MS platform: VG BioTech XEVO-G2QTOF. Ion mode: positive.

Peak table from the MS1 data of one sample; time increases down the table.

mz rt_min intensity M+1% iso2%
112.517 8.27 2.0e2 - -
131.538 8.27 1.6e2 - -
140.997 8.27 2.1e2 - -
110.017 8.27 1.2e2 - -
190.958 8.28 2.4e2 - -
293.208 8.28 1.2e2 - -
113.018 8.28 3.0e2 - -
221.974 8.28 2.1e2 - -
297.242 8.28 1.9e2 - -
147.930 8.29 2.5e2 - -
279.231 8.29 2.3e2 - -
158.985 8.29 1.4e2 - -
211.169 8.29 1.3e2 - -
169.976 8.29 1.7e2 - -
110.021 8.30 3.4e2 - -
149.929 8.30 2.3e2 - -
188.953 8.30 1.9e2 - -
153.129 8.30 1.3e2 - -
130.006 8.30 1.2e2 - -
182.958 8.30 1.2e2 - -
90.507 8.32 3.9e2 - -
158.000 8.32 3.0e2 - -
251.200 8.32 1.6e2 - -
227.203 8.34 1.3e2 - -
147.934 8.34 1.6e2 - -
129.129 8.34 1.5e2 - -
113.016 8.35 2.6e2 - -
284.907 8.35 1.3e2 - -
114.014 8.35 1.2e2 - -
112.517 8.36 2.9e2 - -
163.040 8.36 1.9e2 - -
130.967 8.36 1.9e2 - -
91.501 8.36 1.6e2 - -
69.071 8.36 1.6e2 - -
140.995 8.36 2.2e2 - -
199.170 8.36 3.6e2 - -
195.988 8.36 1.3e2 - -
213.192 8.36 1.2e2 - -
443.318 8.37 1.5e2 - -
256.912 8.37 1.5e2 - -
163.035 8.37 1.3e2 - -
141.982 8.38 2.4e2 - -
223.990 8.38 2.0e2 - -
279.238 8.38 1.9e2 - -
132.531 8.38 1.8e2 - -
211.172 8.39 1.8e2 - -
130.009 8.39 1.4e2 - -
101.068 8.39 1.2e2 - -
89.505 8.39 1.2e2 - -
195.994 8.39 2.0e2 - -
353.276 8.39 1.9e2 - -
182.963 8.39 1.7e2 - -
158.987 8.39 1.4e2 - -
165.986 8.40 1.5e2 - -
102.035 8.40 1.3e2 - -
443.330 8.40 1.3e2 - -
199.166 8.40 1.7e2 - -
353.260 8.40 1.2e2 - -
251.204 8.40 1.5e2 - -
111.518 8.41 2.8e2 - -
90.509 8.41 2.2e2 - -
227.200 8.41 1.6e2 - -
149.934 8.42 1.3e2 - -
158.959 8.42 3.4e2 - -
221.975 8.42 1.2e2 - -
281.247 8.42 2.9e2 - -
141.984 8.43 2.8e2 - -
188.960 8.43 1.9e2 - -
113.017 8.44 3.1e2 - -
158.002 8.44 2.1e2 - -
148.061 8.44 1.4e2 - -
182.986 8.44 1.3e2 - -
186.980 8.44 3.6e2 - -
253.215 8.44 1.9e2 - -
140.996 8.44 2.4e2 - -
90.501 8.44 1.6e2 - -
279.233 8.45 3.6e2 - -
297.244 8.45 2.9e2 - -
90.510 8.45 2.3e2 - -
149.930 8.45 2.1e2 - -
115.965 8.45 1.3e2 - -
153.130 8.45 1.2e2 - -
156.990 8.46 2.5e2 - -
182.964 8.46 1.6e2 - -
131.535 8.46 1.4e2 - -
169.978 8.46 1.2e2 - -
128.949 8.47 1.4e2 - -
130.008 8.47 1.3e2 - -
281.248 8.47 2.4e2 - -
279.237 8.50 2.3e2 - -
223.985 8.50 1.4e2 - -
227.198 8.50 2.8e2 - -
195.991 8.50 2.4e2 - -
147.930 8.50 2.1e2 - -
284.913 8.50 1.2e2 - -
171.149 8.51 1.7e2 - -
142.989 8.51 1.3e2 - -
186.960 8.51 2.2e2 - -
223.990 8.52 2.4e2 - -
141.984 8.52 1.9e2 - -
101.072 8.52 1.3e2 - -
169.977 8.52 2.3e2 - -
171.992 8.52 1.4e2 - -
193.159 8.52 1.2e2 - -
94.046 8.52 1.2e2 - -
113.015 8.53 2.3e2 - -
256.917 8.53 1.6e2 - -
132.533 8.53 1.2e2 - -
141.981 8.53 1.5e2 - -
297.238 8.54 1.9e2 - -
158.005 8.54 2.2e2 - -
128.951 8.54 1.3e2 - -
153.127 8.55 2.3e2 - -
186.956 8.55 2.0e2 - -
140.997 8.55 2.0e2 - -
181.123 8.55 1.5e2 - -
518.322 8.55 1.4e2 - -
163.042 8.55 1.3e2 - -
188.956 8.55 2.1e2 - -
101.071 8.55 1.3e2 - -
113.014 8.56 1.9e2 - -
295.232 8.56 1.5e2 - -
279.232 8.56 3.2e2 - -
190.963 8.57 1.3e2 - -
223.995 8.57 1.3e2 - -
140.994 8.58 2.2e2 - -
163.039 8.58 1.4e2 - -
188.962 8.58 1.8e2 - -
195.993 8.58 1.8e2 - -
158.959 8.59 3.9e2 - -
281.247 8.59 2.0e2 - -
284.912 8.59 1.5e2 - -
186.983 8.59 2.1e2 - -
114.015 8.59 1.5e2 - -
221.970 8.59 1.2e2 - -
130.968 8.60 1.7e2 - -
228.200 8.60 1.2e2 - -
91.503 8.61 3.1e2 - -
153.125 8.61 1.5e2 - -
279.225 8.61 2.2e2 - -
158.002 8.62 2.2e2 - -
130.964 8.62 1.8e2 - -
169.977 8.62 1.7e2 - -
295.220 8.62 1.3e2 - -
158.962 8.63 3.8e2 - -
158.985 8.63 1.4e2 - -
165.981 8.63 1.2e2 - -
221.973 8.63 1.8e2 - -
421.236 8.64 1.8e2 - -
227.197 8.64 2.1e2 - -
190.955 8.64 2.1e2 - -
112.519 8.67 3.8e2 - -
149.931 8.67 2.6e2 - -
91.506 8.67 2.5e2 - -
281.247 8.67 2.7e2 - -
113.017 8.67 2.6e2 - -
156.987 8.67 2.5e2 - -
101.070 8.67 1.5e2 - -
141.983 8.67 3.9e2 - -
281.254 8.67 1.6e2 - -
178.989 8.68 1.3e2 - -
186.981 8.68 4.0e2 - -
297.243 8.68 3.1e2 - -
110.018 8.68 2.3e2 - -
223.990 8.68 2.1e2 - -
329.251 8.68 1.3e2 - -
143.958 8.68 1.2e2 - -
90.503 8.69 2.4e2 - -
153.130 8.69 2.2e2 - -
129.514 8.69 1.2e2 - -
112.515 8.69 1.9e2 - -
140.994 8.70 2.1e2 - -
251.200 8.70 2.0e2 - -
115.963 8.70 1.4e2 - -
253.217 8.70 1.4e2 - -
171.994 8.70 1.2e2 - -
163.039 8.70 1.2e2 - -
156.992 8.70 2.2e2 - -
158.001 8.71 1.2e2 - -
169.978 8.71 1.2e2 - -
106.085 8.71 1.2e2 - -
281.249 8.71 3.3e2 - -
113.015 8.71 2.5e2 - -
137.963 8.71 1.4e2 - -
241.216 8.72 1.2e2 - -
130.009 8.72 1.2e2 - -
186.954 8.73 1.6e2 - -
129.514 8.73 1.2e2 - -
165.985 8.73 2.2e2 - -
223.990 8.73 2.7e2 - -
140.995 8.73 2.2e2 - -
195.991 8.73 1.4e2 - -
284.905 8.74 1.2e2 - -
156.988 8.75 1.8e2 - -
251.202 8.75 1.5e2 - -
256.915 8.75 1.2e2 - -
158.004 8.75 1.4e2 - -
147.933 8.76 1.8e2 - -
171.151 8.76 1.4e2 - -
142.992 8.77 1.6e2 - -
279.228 8.77 3.2e2 - -
182.961 8.77 1.3e2 - -
190.958 8.78 2.3e2 - -
131.535 8.78 2.0e2 - -
156.992 8.78 1.8e2 - -
112.522 8.78 1.4e2 - -
227.205 8.78 1.6e2 - -
171.144 8.78 1.5e2 - -
186.980 8.79 3.5e2 - -
113.014 8.79 1.9e2 - -
221.973 8.79 1.5e2 - -
131.533 8.81 2.0e2 - -
149.933 8.81 1.7e2 - -
130.050 8.81 1.4e2 - -
182.957 8.81 1.2e2 - -
143.955 8.81 1.3e2 - -
225.183 8.81 1.2e2 - -
251.196 8.81 1.2e2 - -
284.904 8.81 1.5e2 - -
147.927 8.81 1.3e2 - -
163.041 8.81 1.3e2 - -
157.997 8.82 1.7e2 - -
126.971 8.82 1.3e2 - -
158.962 8.84 3.0e2 - -
199.169 8.84 1.3e2 - -
297.243 8.85 2.8e2 - -
329.247 8.85 2.0e2 - -
102.034 8.85 1.3e2 - -
129.515 8.86 1.5e2 - -
281.246 8.86 2.0e2 - -
284.911 8.86 1.7e2 - -
186.984 8.87 2.4e2 - -
221.976 8.87 1.5e2 - -
158.960 8.87 3.6e2 - -
190.956 8.87 1.6e2 - -
85.075 8.87 1.3e2 - -
112.518 8.88 3.9e2 - -
188.958 8.88 3.2e2 - -
165.981 8.88 1.4e2 - -
163.040 8.88 1.3e2 - -
130.006 8.88 1.3e2 - -
91.503 8.88 2.2e2 - -
156.991 8.89 2.8e2 - -
158.004 8.89 1.7e2 - -
188.960 8.90 2.1e2 - -
190.960 8.90 1.9e2 - -
109.521 8.90 1.6e2 - -
158.985 8.90 1.3e2 - -
223.986 8.91 1.8e2 - -
188.955 8.91 1.5e2 - -
147.932 8.91 1.7e2 - -
241.212 8.91 1.3e2 - -
149.929 8.92 2.7e2 - -
281.245 8.92 2.3e2 - -
227.203 8.92 1.5e2 - -
182.968 8.92 1.3e2 - -
113.017 8.93 3.2e2 - -
99.512 8.93 1.3e2 - -
110.019 8.93 1.9e2 - -
225.187 8.93 1.6e2 - -
141.959 8.93 1.4e2 - -
148.058 8.94 1.2e2 - -
186.982 8.95 3.4e2 - -
156.993 8.95 2.0e2 - -
188.958 8.96 2.4e2 - -
297.232 8.96 1.3e2 - -
171.146 8.96 1.6e2 - -
182.964 8.96 1.5e2 - -
181.156 8.96 1.2e2 - -
297.243 8.97 1.7e2 32 -
281.243 8.98 1.5e2 - -
115.966 8.98 1.3e2 - -
163.037 8.98 1.9e2 - -
158.004 8.98 1.6e2 - -
297.237 8.99 2.3e2 - -
140.997 9.01 3.2e2 - -
149.930 9.01 2.8e2 - -
279.234 9.01 2.7e2 - -
186.989 9.01 2.6e2 - -
91.506 9.01 2.2e2 - -
128.951 9.02 1.4e2 - -
102.034 9.02 1.4e2 - -
130.053 9.02 1.3e2 - -
163.042 9.02 1.3e2 - -
178.992 9.03 1.3e2 - -
165.984 9.03 1.4e2 - -
169.976 9.03 1.4e2 - -
112.518 9.03 2.8e2 - -
195.994 9.03 1.6e2 - -
435.248 9.04 1.7e2 - -
144.986 9.04 1.3e2 - -
131.533 9.04 2.8e2 - -
158.963 9.04 2.4e2 - -
153.125 9.04 1.3e2 - -
160.095 9.05 1.3e2 - -
156.988 9.05 2.3e2 - -
91.500 9.05 2.0e2 - -
255.235 9.05 1.8e2 - -
221.975 9.06 1.5e2 - -
182.960 9.06 1.7e2 - -
91.508 9.06 1.2e2 - -
223.989 9.06 3.0e2 - -
140.998 9.06 2.2e2 - -
284.912 9.06 1.8e2 - -
158.001 9.07 1.4e2 - -
129.512 9.07 1.3e2 - -
253.220 9.07 1.3e2 - -
256.916 9.07 1.2e2 - -
163.038 9.08 1.6e2 - -
101.069 9.08 1.5e2 - -
171.142 9.08 1.4e2 - -
190.956 9.09 2.8e2 - -
158.958 9.09 2.6e2 - -
279.230 9.09 3.6e2 - -
153.127 9.09 1.5e2 - -
91.005 9.09 1.3e2 - -
165.980 9.10 1.3e2 - -
153.958 9.10 1.3e2 - -
91.503 9.10 2.7e2 - -
131.530 9.10 2.0e2 - -
91.501 9.11 2.8e2 - -
130.051 9.11 1.8e2 - -
115.961 9.11 1.3e2 - -
297.242 9.11 2.5e2 - -
478.295 9.12 2.8e2 - -
186.985 9.12 3.0e2 - -
281.243 9.12 2.6e2 - -
188.955 9.12 2.6e2 - -
478.288 9.12 2.6e2 - -
284.912 9.12 2.5e2 - -
141.985 9.12 2.3e2 - -
223.988 9.12 3.8e2 - -
102.131 9.12 1.2e2 - -
188.959 9.13 2.6e2 - -
158.005 9.13 1.2e2 - -
113.017 9.14 3.7e2 - -
106.084 9.14 1.2e2 - -
110.019 9.14 2.2e2 - -
285.335 9.14 1.9e2 - -
130.049 9.14 1.4e2 - -
178.991 9.15 1.4e2 - -
281.247 9.16 2.0e2 - -
163.035 9.16 1.2e2 - -
298.248 9.16 1.2e2 - -
102.033 9.16 1.4e2 - -
106.086 9.16 1.2e2 - -
112.519 9.19 2.9e2 - -
143.960 9.19 1.9e2 - -
163.041 9.19 1.7e2 - -
297.237 9.19 1.5e2 - -
200.200 9.19 2.4e2 - -
114.014 9.19 2.0e2 - -
195.995 9.19 1.7e2 - -
353.256 9.19 1.2e2 - -
284.911 9.20 2.1e2 - -
281.242 9.20 2.1e2 - -
227.198 9.20 1.6e2 - -
353.269 9.21 2.2e2 - -
147.931 9.21 2.2e2 - -
153.127 9.21 1.7e2 - -
109.521 9.21 1.5e2 - -
165.981 9.21 1.3e2 - -
156.990 9.21 2.6e2 - -
241.218 9.21 1.6e2 - -
132.531 9.22 1.3e2 - -
158.986 9.22 1.2e2 - -
142.987 9.22 1.7e2 - -
158.961 9.22 3.3e2 - -
141.984 9.22 3.2e2 - -
190.959 9.22 2.0e2 - -
256.914 9.22 1.7e2 - -
182.963 9.22 1.4e2 - -
141.980 9.23 2.7e2 - -
251.193 9.23 2.3e2 - -
112.538 9.23 1.3e2 - -
147.927 9.23 1.2e2 - -
149.931 9.23 1.8e2 - -
130.052 9.23 1.2e2 - -
91.503 9.24 3.2e2 - -
171.150 9.24 1.8e2 - -
129.514 9.24 1.6e2 - -
186.957 9.24 1.3e2 - -
102.125 9.24 1.2e2 - -
114.014 9.25 1.4e2 - -
255.232 9.25 2.3e2 - -
281.249 9.25 1.8e2 - -
131.533 9.26 2.9e2 - -
188.956 9.26 2.3e2 - -
182.960 9.27 1.7e2 - -
147.930 9.28 2.0e2 - -
297.240 9.28 1.8e2 - -
284.335 9.28 1.4e2 - -
478.288 9.28 1.3e2 - -
255.226 9.28 1.3e2 - -
256.915 9.28 1.7e2 - -
186.982 9.29 3.9e2 - -
141.984 9.29 3.8e2 - -
223.990 9.29 2.7e2 - -
281.244 9.29 2.5e2 - -
143.959 9.29 1.8e2 - -
